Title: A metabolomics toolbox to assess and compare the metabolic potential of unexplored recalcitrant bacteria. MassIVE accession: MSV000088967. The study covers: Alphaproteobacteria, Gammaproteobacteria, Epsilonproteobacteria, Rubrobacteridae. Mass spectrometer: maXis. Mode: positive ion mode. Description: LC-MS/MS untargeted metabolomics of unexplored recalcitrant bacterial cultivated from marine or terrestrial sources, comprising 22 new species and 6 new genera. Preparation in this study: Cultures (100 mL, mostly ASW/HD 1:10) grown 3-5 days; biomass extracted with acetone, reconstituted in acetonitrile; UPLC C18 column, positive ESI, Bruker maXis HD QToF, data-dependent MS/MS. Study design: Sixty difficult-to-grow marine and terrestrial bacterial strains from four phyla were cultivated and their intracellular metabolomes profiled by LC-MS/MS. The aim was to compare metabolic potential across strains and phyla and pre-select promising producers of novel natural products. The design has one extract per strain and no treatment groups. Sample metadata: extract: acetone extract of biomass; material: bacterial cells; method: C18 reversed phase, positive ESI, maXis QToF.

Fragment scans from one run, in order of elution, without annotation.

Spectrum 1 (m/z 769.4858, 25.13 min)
90.976 (4), 226.951 (6), 362.925 (6), 735.492 (100), 735.994 (81), 736.496 (38), 736.998 (15)

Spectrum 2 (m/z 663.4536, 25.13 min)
256.962 (4), 663.455 (100)

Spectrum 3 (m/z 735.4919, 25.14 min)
81.070 (1), 307.263 (4), 308.267 (1), 309.279 (4), 310.283 (1), 735.493 (100)

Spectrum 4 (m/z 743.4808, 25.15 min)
90.976 (2), 129.987 (2), 226.952 (3), 265.960 (3), 309.278 (6), 713.478 (4), 713.982 (2), 741.520 (4), 743.481 (100)

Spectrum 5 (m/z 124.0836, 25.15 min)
62.929 (6), 64.927 (8), 77.038 (3), 79.054 (4), 82.065 (3), 83.060 (6), 106.065 (4), 121.966 (2), 122.096 (52), 124.087 (100)

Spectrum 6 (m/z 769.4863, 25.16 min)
90.976 (6), 226.951 (8), 362.928 (6), 430.914 (5), 735.494 (100), 735.995 (86), 736.497 (40), 736.998 (14), 737.499 (5)

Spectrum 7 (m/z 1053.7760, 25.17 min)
771.522 (4), 772.524 (2), 843.544 (1), 1053.777 (100)

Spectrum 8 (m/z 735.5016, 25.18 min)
81.069 (1), 307.264 (3), 308.266 (1), 309.279 (4), 310.281 (1), 733.516 (1), 735.494 (100)

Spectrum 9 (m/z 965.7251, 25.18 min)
965.724 (100)

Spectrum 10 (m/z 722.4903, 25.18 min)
283.263 (3), 307.264 (2), 720.013 (2), 722.485 (100)

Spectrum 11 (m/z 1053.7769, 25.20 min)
309.279 (1), 489.264 (1), 727.497 (1), 771.521 (4), 772.525 (2), 773.530 (1), 843.542 (1), 844.547 (1), 857.564 (1), 1053.777 (100)

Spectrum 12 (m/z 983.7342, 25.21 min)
981.699 (5), 983.735 (100)

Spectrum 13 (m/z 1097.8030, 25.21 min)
815.549 (6), 816.553 (3), 1097.802 (100)

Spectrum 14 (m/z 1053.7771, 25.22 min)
489.269 (1), 771.522 (4), 772.526 (2), 843.544 (2), 844.551 (1), 857.561 (1), 1053.777 (100)

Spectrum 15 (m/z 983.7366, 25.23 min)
309.278 (1), 701.479 (1), 981.701 (5), 983.735 (100)

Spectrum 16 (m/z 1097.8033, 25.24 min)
815.546 (7), 816.553 (3), 887.567 (2), 1097.802 (100)

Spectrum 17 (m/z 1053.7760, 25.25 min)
727.492 (1), 771.521 (4), 772.524 (2), 843.541 (1), 844.545 (1), 857.555 (1), 1053.776 (100)

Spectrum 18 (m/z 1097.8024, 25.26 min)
815.549 (5), 816.549 (3), 887.568 (1), 1097.802 (100)

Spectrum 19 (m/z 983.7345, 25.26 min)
309.279 (1), 701.480 (1), 981.698 (3), 983.735 (100)

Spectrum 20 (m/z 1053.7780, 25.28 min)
771.522 (4), 772.525 (2), 843.543 (1), 857.556 (1), 1053.776 (100)

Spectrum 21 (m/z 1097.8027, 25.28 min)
533.295 (1), 771.520 (1), 815.548 (7), 816.549 (4), 817.553 (1), 887.569 (1), 888.572 (1), 901.585 (1), 902.587 (1), 1097.803 (100)

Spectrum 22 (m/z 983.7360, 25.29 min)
309.279 (2), 701.479 (1), 773.499 (1), 981.697 (3), 983.735 (100)

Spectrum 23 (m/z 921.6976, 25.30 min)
639.443 (1), 921.698 (100)

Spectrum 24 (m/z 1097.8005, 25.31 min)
533.291 (1), 771.521 (1), 815.546 (7), 816.547 (3), 817.552 (1), 887.569 (2), 888.574 (1), 901.581 (1), 1097.802 (100)

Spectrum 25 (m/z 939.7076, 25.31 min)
937.674 (2), 939.708 (100)

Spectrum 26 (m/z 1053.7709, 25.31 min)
727.495 (1), 771.521 (4), 772.523 (1), 843.540 (1), 844.545 (1), 857.557 (1), 1053.776 (100)

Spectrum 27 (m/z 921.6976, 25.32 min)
639.439 (1), 921.698 (100)

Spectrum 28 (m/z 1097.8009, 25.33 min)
771.520 (1), 815.546 (7), 816.552 (3), 887.570 (2), 888.572 (1), 901.582 (1), 1097.801 (100)

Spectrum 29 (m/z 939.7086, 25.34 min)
309.279 (1), 937.669 (2), 939.708 (100)

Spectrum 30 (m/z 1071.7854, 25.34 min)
309.280 (2), 789.534 (4), 815.549 (4), 1069.748 (3), 1071.786 (100)
